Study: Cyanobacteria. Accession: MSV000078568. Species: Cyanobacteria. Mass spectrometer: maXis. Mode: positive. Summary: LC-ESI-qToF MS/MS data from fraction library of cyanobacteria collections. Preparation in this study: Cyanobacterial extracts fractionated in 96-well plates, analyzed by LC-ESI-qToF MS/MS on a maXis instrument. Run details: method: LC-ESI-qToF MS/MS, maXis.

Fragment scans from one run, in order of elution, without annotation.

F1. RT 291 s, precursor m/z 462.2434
[151.0719,0.62] [174.0253,0.59] [185.0354,0.62] [191.0727,0.56] [219.1009,0.59] [221.0941,0.66] [262.1203,0.68] [287.8880,0.57] [301.2092,0.57] [322.0845,0.65] [329.9728,0.65] [332.2073,0.66] [344.9370,0.69] [350.8955,0.69] [355.3875,0.63] [359.2628,0.85] [365.9979,0.65] [375.1935,0.71] [381.3990,0.57] [387.1636,0.71] [387.8905,1.00] [415.1706,0.82] [423.5014,0.87] [445.2362,0.62] [446.2363,0.72] [447.1913,0.59] [459.3270,0.56] [460.7016,0.72]

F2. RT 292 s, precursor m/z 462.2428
[130.0201,0.03] [161.0992,0.02] [171.0293,0.02] [186.0440,0.02] [208.1664,0.02] [276.1994,0.02] [282.1789,0.02] [320.0054,0.03] [326.3456,0.03] [351.8357,0.02] [365.1797,0.02] [368.8440,0.02] [378.8882,0.02] [381.2124,0.02] [384.0156,0.02] [385.2451,0.03] [388.8476,0.02] [398.9561,0.02] [400.8785,0.02] [407.7260,0.02] [408.7957,0.02] [410.8184,0.02] [410.9394,0.02] [424.6942,0.02] [437.1842,0.02] [447.2334,0.02] [456.1333,0.02] [462.2375,1.00]

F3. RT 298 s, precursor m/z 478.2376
[165.1228,0.03] [198.2057,0.03] [237.9375,0.03] [245.0637,0.03] [245.1136,0.03] [248.1299,0.03] [263.0939,0.03] [279.1574,0.03] [279.2106,0.04] [316.0436,0.03] [350.8501,0.03] [354.8993,0.04] [379.2053,0.03] [388.8351,0.03] [393.6617,0.04] [397.1049,0.03] [404.2242,0.03] [406.8817,0.03] [413.9339,0.03] [425.0298,0.03] [436.1769,0.03] [436.9795,0.03] [439.7424,0.04] [461.1494,0.03] [473.1922,0.04] [476.2303,0.04] [476.3456,0.03] [478.2318,1.00]

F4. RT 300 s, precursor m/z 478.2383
[125.1348,0.66] [192.0694,0.81] [234.9930,0.80] [244.0674,0.67] [249.0868,0.66] [265.1217,0.64] [277.1322,0.76] [288.9790,0.77] [293.1181,0.64] [297.1357,0.66] [299.7179,0.71] [317.1270,0.69] [340.0334,0.66] [340.8854,0.76] [360.8555,0.64] [363.1997,0.80] [365.9207,0.67] [368.9155,0.64] [387.0157,0.86] [391.8587,0.66] [405.2008,0.70] [407.8655,0.71] [415.0478,1.00] [424.2661,0.66] [427.8201,0.84] [443.0161,0.66] [443.2716,0.70] [470.0777,0.93]

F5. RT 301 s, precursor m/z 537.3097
[187.0362,0.08] [194.9216,0.09] [221.1118,0.08] [233.0844,0.08] [235.1323,0.08] [290.1686,0.11] [293.1223,0.07] [313.1529,0.07] [332.9659,0.09] [337.6566,0.10] [347.1362,0.09] [350.0236,0.08] [382.6983,0.08] [412.2396,0.09] [416.3475,0.11] [428.0601,0.08] [439.7891,0.08] [443.4740,0.09] [454.1588,0.08] [461.1929,0.10] [478.8146,0.08] [489.4916,0.08] [490.6989,0.10] [495.2373,0.07] [498.2070,0.09] [506.1352,0.10] [524.2686,0.09] [537.3016,1.00]

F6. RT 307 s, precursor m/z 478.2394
[478.2336,1.00]

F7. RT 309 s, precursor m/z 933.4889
[478.2326,1.00] [479.2361,0.26] [480.2297,0.44] [481.2320,0.08] [482.2346,0.01]

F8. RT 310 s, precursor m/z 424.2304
[99.0950,0.05] [108.0542,0.05] [116.0241,0.06] [129.0278,0.05] [136.0735,0.05] [155.0258,0.06] [164.0708,0.12] [190.1793,0.06] [200.0455,0.06] [201.0410,0.08] [207.1738,0.08] [218.0553,0.28] [219.0577,0.05] [288.9083,0.06] [308.9087,0.05] [342.2553,0.05] [345.1361,0.05] [348.0226,0.06] [349.1634,0.05] [352.6757,0.05] [358.2331,0.05] [367.1024,0.05] [370.2347,0.07] [377.1733,0.06] [378.2202,0.05] [389.1925,0.05] [422.7079,0.05] [424.2243,1.00]

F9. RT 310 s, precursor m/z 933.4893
[478.2325,1.00] [479.2355,0.28] [480.2301,0.34] [481.2325,0.07]

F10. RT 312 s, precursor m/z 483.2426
[164.0695,0.01] [247.0808,0.02] [249.0150,0.01] [312.1777,0.01] [415.2553,0.01] [419.8797,0.01] [424.2229,0.02] [425.2231,0.02] [442.2638,0.02] [476.6998,0.01] [479.2385,0.01] [480.2301,1.00] [480.3199,0.02] [481.2334,0.63] [483.2384,0.03]

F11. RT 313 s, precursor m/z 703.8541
[164.0681,0.10] [201.0292,0.10] [202.0435,0.13] [312.1837,0.10] [368.1697,0.10] [371.2404,0.10] [400.1731,0.11] [403.7245,0.16] [419.2030,0.10] [424.2243,0.50] [426.2197,0.13] [432.1927,0.12] [434.1935,0.11] [434.2229,0.11] [438.1709,0.20] [440.1690,0.15] [456.2475,0.17] [468.2076,0.11] [475.2229,1.00] [475.7252,0.79] [476.2238,0.99] [476.7217,0.45] [477.2218,0.35] [477.7229,0.15] [478.2242,0.11] [494.2002,0.19] [496.1964,0.16] [703.8464,0.25]

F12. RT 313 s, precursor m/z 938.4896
[478.2329,0.93] [479.2360,0.54] [480.2308,1.00] [481.2326,0.25] [482.2353,0.05]

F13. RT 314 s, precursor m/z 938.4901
[478.2333,0.98] [479.2361,0.61] [480.2315,1.00] [481.2336,0.25] [482.2340,0.04]

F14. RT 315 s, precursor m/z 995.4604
[255.1327,0.07] [351.1747,0.10] [386.1750,0.09] [410.1763,0.09] [432.2009,0.17] [433.2011,0.15] [434.1914,0.14] [438.1705,0.48] [439.1781,0.18] [440.1635,0.36] [441.1761,0.09] [456.1801,0.07] [458.1755,0.10] [459.1814,0.07] [478.2327,0.58] [479.2378,0.15] [480.2325,0.08] [481.2228,0.10] [494.1980,0.29] [495.2072,0.08] [496.1976,0.14] [512.2114,0.07] [537.2352,0.10] [540.2010,1.00] [541.2020,0.31] [542.2031,0.13] [544.1982,0.11] [546.2130,0.11]

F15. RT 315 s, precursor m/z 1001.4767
[298.1733,0.03] [432.2496,0.03] [433.1977,0.03] [434.1956,0.04] [438.1664,0.06] [438.2081,0.04] [439.1752,0.05] [440.1670,0.16] [441.1649,0.04] [468.2419,0.04] [472.2083,0.04] [478.2314,1.00] [479.2320,0.30] [479.3412,0.04] [480.2266,0.42] [481.2301,0.10] [482.2408,0.03] [495.2061,0.05] [496.1935,0.04] [540.0761,0.03] [540.2029,0.10] [541.2049,0.04] [542.1951,0.12] [543.1996,0.04] [544.2054,0.04] [546.2202,0.06] [549.1987,0.05] [549.2361,0.05]

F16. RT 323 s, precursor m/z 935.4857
[148.0073,0.02] [178.9482,0.01] [191.0310,0.01] [203.0744,0.02] [208.0625,0.01] [281.1961,0.01] [325.0840,0.02] [349.2003,0.02] [359.1638,0.02] [414.1645,0.01] [419.1209,0.01] [450.8172,0.01] [477.9690,0.02] [478.2307,1.00] [479.2347,0.36] [479.6530,0.02] [480.2300,0.45] [480.3582,0.01] [481.2313,0.13] [481.3080,0.02] [481.4084,0.02] [482.2320,0.03] [570.3598,0.02] [692.7260,0.01] [700.1320,0.01] [811.0997,0.02] [850.9798,0.02] [903.2896,0.02]

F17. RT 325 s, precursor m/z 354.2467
[121.0652,0.18] [133.0995,0.21] [148.9654,0.17] [149.0596,0.19] [198.0628,0.20] [201.0967,0.21] [221.1529,0.20] [229.1194,0.57] [233.1175,0.28] [235.1671,0.18] [243.0975,0.30] [243.1347,0.29] [259.1668,0.17] [261.0993,0.18] [270.1603,1.00] [286.9460,0.17] [289.1765,0.26] [290.2020,0.18] [290.2455,0.23] [295.2213,0.22] [311.1613,0.78] [311.2077,0.19] [315.1385,0.26] [317.2159,0.17] [324.2560,0.18] [325.1768,0.46] [333.2015,0.29] [349.1670,0.35]

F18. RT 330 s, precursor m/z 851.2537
[105.0344,0.05] [180.1354,0.04] [199.0560,0.04] [281.1668,0.04] [291.1629,0.04] [291.1935,0.04] [293.0509,0.04] [304.7221,0.04] [362.1774,0.04] [398.2621,0.06] [414.2466,0.04] [462.7802,0.04] [476.9438,0.04] [478.2326,1.00] [478.3663,0.05] [479.2382,0.27] [480.2335,0.31] [481.2256,0.05] [494.9496,0.04] [500.2196,0.04] [580.1761,0.04] [586.4349,0.04] [633.0378,0.04] [639.2375,0.04] [660.7010,0.05] [674.3074,0.04] [700.7606,0.04] [777.8582,0.04]

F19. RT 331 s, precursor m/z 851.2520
[105.0693,0.05] [237.0685,0.03] [299.1923,0.03] [357.1275,0.03] [395.8975,0.03] [398.2589,0.07] [399.2809,0.04] [400.2976,0.03] [427.2500,0.03] [431.1632,0.03] [472.1838,0.03] [478.1458,0.03] [478.2326,1.00] [479.2384,0.32] [480.2310,0.36] [481.2336,0.03] [661.7512,0.04] [725.8781,0.03] [733.7445,0.03] [740.1743,0.03] [763.7684,0.03] [777.1989,0.03] [808.0167,0.03] [848.2392,0.03] [849.7180,0.03]

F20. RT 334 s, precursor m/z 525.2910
[183.1906,0.04] [186.0518,0.04] [189.1651,0.04] [218.0795,0.04] [290.2089,0.04] [293.1015,0.04] [334.9004,0.04] [358.2180,0.04] [366.3591,0.04] [385.1469,0.04] [391.9026,0.04] [413.1528,0.05] [421.2439,0.06] [434.2408,0.04] [435.2508,0.12] [436.2685,0.04] [438.2257,0.05] [446.8539,0.06] [480.2479,0.06] [489.5129,0.04] [491.4833,0.05] [496.3065,0.04] [508.2778,0.05] [521.2457,0.05] [522.2451,0.08] [522.3712,0.05] [522.4147,0.04] [525.2844,1.00]

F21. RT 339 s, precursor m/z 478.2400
[95.0867,0.01] [133.0976,0.01] [187.0363,0.01] [200.9025,0.01] [209.1556,0.01] [224.0309,0.01] [236.0537,0.01] [269.1532,0.01] [272.1428,0.01] [275.0959,0.01] [279.1900,0.01] [280.2000,0.01] [287.2267,0.01] [304.1736,0.01] [335.2109,0.01] [343.1615,0.01] [351.6754,0.01] [356.1875,0.01] [377.2902,0.01] [402.7900,0.01] [415.3535,0.01] [418.9633,0.01] [436.9641,0.01] [442.2504,0.01] [449.8683,0.01] [474.9715,0.01] [476.7398,0.01] [478.2333,1.00]

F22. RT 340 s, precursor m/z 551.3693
[217.1212,0.01] [237.1507,0.02] [251.1312,0.03] [263.1315,0.22] [264.1338,0.04] [265.1406,0.02] [269.1428,0.02] [272.1405,0.01] [275.2004,0.02] [279.1893,0.03] [281.1418,0.29] [282.1462,0.04] [283.1577,0.02] [289.1539,0.01] [295.1585,0.37] [296.1604,0.05] [299.1514,0.11] [301.1737,0.04] [313.1683,0.43] [314.1716,0.08] [315.1723,0.02] [331.1797,0.12] [332.1769,0.02] [333.1793,0.01] [491.3364,0.01] [519.3386,0.03] [537.3683,0.02] [551.3627,1.00]

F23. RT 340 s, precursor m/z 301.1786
[95.0829,0.28] [108.0864,0.34] [125.0975,0.33] [135.1167,0.30] [141.0712,0.33] [143.0832,0.33] [156.0815,0.36] [159.0796,0.32] [170.1041,0.32] [185.0681,0.31] [191.1059,0.30] [193.1142,0.47] [195.1386,0.39] [209.1268,0.31] [212.2353,0.39] [213.1613,0.31] [235.1495,0.39] [235.1708,0.39] [239.0970,0.35] [239.1805,0.52] [240.1723,0.31] [257.1496,0.39] [263.0623,0.31] [263.1333,0.70] [267.1280,0.32] [278.1381,0.29] [281.1420,0.33] [299.2000,1.00]

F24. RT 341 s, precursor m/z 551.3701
[237.1496,0.02] [251.1286,0.06] [263.1308,0.48] [263.2032,0.02] [264.1318,0.07] [265.1415,0.05] [269.1404,0.08] [279.1933,0.04] [281.1413,0.54] [282.1450,0.08] [283.1562,0.05] [287.1509,0.03] [295.1568,0.73] [296.1611,0.16] [297.1682,0.03] [299.1508,0.22] [300.1529,0.02] [301.1683,0.04] [304.1566,0.04] [313.1673,1.00] [314.1691,0.17] [315.1693,0.03] [317.1638,0.02] [331.1784,0.23] [332.1814,0.04] [336.1909,0.02] [354.1913,0.02] [537.3743,0.02]

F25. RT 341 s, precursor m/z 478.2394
[148.0776,0.01] [149.0553,0.01] [164.0656,0.01] [179.0708,0.01] [198.1301,0.01] [220.1477,0.01] [223.0900,0.01] [264.1377,0.01] [269.1199,0.01] [279.1868,0.02] [280.1926,0.01] [285.1619,0.01] [303.1844,0.01] [319.1473,0.01] [352.1898,0.01] [359.2320,0.01] [365.1790,0.01] [371.8540,0.01] [377.1926,0.01] [388.2428,0.01] [414.2701,0.01] [452.2471,0.02] [464.7940,0.01] [471.4472,0.01] [475.2817,0.01] [475.3186,0.02] [476.3389,0.01] [478.2326,1.00]

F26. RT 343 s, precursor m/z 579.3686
[123.0398,0.08] [147.1152,0.09] [180.1751,0.08] [189.1627,0.09] [198.1328,0.08] [199.0528,0.09] [247.1662,0.08] [250.0618,0.09] [261.1379,0.09] [267.0310,0.09] [279.1906,0.30] [280.1983,0.08] [281.1385,0.08] [301.1728,1.00] [302.1762,0.20] [311.1269,0.08] [321.2451,0.10] [322.1947,0.16] [323.2166,0.23] [324.2223,0.11] [340.1549,0.08] [341.1642,0.08] [363.2342,0.08] [475.3143,0.09] [533.4127,0.11] [562.3333,0.09] [577.3116,0.13] [579.3624,0.65]

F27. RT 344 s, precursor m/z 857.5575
[225.8484,0.03] [249.0777,0.03] [269.1069,0.03] [281.1397,0.03] [283.0887,0.03] [287.1147,0.03] [295.1578,0.05] [301.1751,1.00] [302.1747,0.18] [303.1914,0.03] [313.1679,0.05] [331.1635,0.04] [343.1571,0.03] [349.1667,0.05] [432.2412,0.03] [478.2310,0.08] [480.2328,0.06] [481.2403,0.04] [534.3326,0.03] [551.3507,0.12] [577.3311,0.03] [577.9194,0.03] [579.3565,0.07] [580.3507,0.08] [581.3862,0.03] [599.4858,0.03] [753.2742,0.03] [845.5433,0.03]

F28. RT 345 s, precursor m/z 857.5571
[195.0993,0.05] [207.1193,0.05] [261.1059,0.05] [269.1069,0.04] [275.0425,0.05] [295.1530,0.12] [301.1729,1.00] [302.1799,0.14] [303.0008,0.05] [313.1650,0.07] [466.2585,0.07] [478.2318,0.17] [489.2576,0.04] [505.2908,0.06] [507.3218,0.05] [525.3303,0.05] [551.3687,0.09] [552.3610,0.05] [552.3937,0.05] [573.3476,0.07] [577.2975,0.05] [577.3502,0.04] [579.3565,0.09] [580.3703,0.07] [587.3574,0.08] [600.3731,0.05] [603.3739,0.06] [605.3797,0.06]

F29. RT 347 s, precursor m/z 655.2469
[145.0990,0.08] [184.0782,0.09] [229.1207,0.09] [301.1761,0.12] [391.1350,0.08] [401.0617,0.09] [401.2220,0.09] [439.2048,0.10] [451.2324,0.08] [484.7691,0.08] [486.7519,0.09] [487.1472,0.10] [502.1844,0.10] [506.2176,0.13] [523.1929,0.21] [526.2138,0.14] [533.2120,0.13] [535.2286,0.09] [537.1387,0.10] [540.2399,0.16] [551.2098,0.09] [553.2068,0.21] [563.3240,0.10] [568.2401,0.32] [573.3371,0.12] [595.2153,0.20] [597.8501,0.08] [655.2399,1.00]

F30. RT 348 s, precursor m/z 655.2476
[319.1544,0.04] [341.1651,0.05] [359.2206,0.06] [397.1924,0.04] [399.1779,0.04] [431.1368,0.05] [507.1849,0.04] [510.2037,0.04] [523.1934,0.05] [524.2539,0.04] [525.2103,0.04] [538.6197,0.04] [539.2287,0.05] [541.0872,0.05] [549.5436,0.04] [550.2063,0.05] [553.2074,0.08] [568.2337,0.13] [569.2250,0.07] [589.9962,0.04] [596.2415,0.04] [597.8346,0.04] [607.0677,0.04] [652.2161,0.04] [652.3680,0.04] [653.2220,0.12] [653.4357,0.04] [655.2384,1.00]
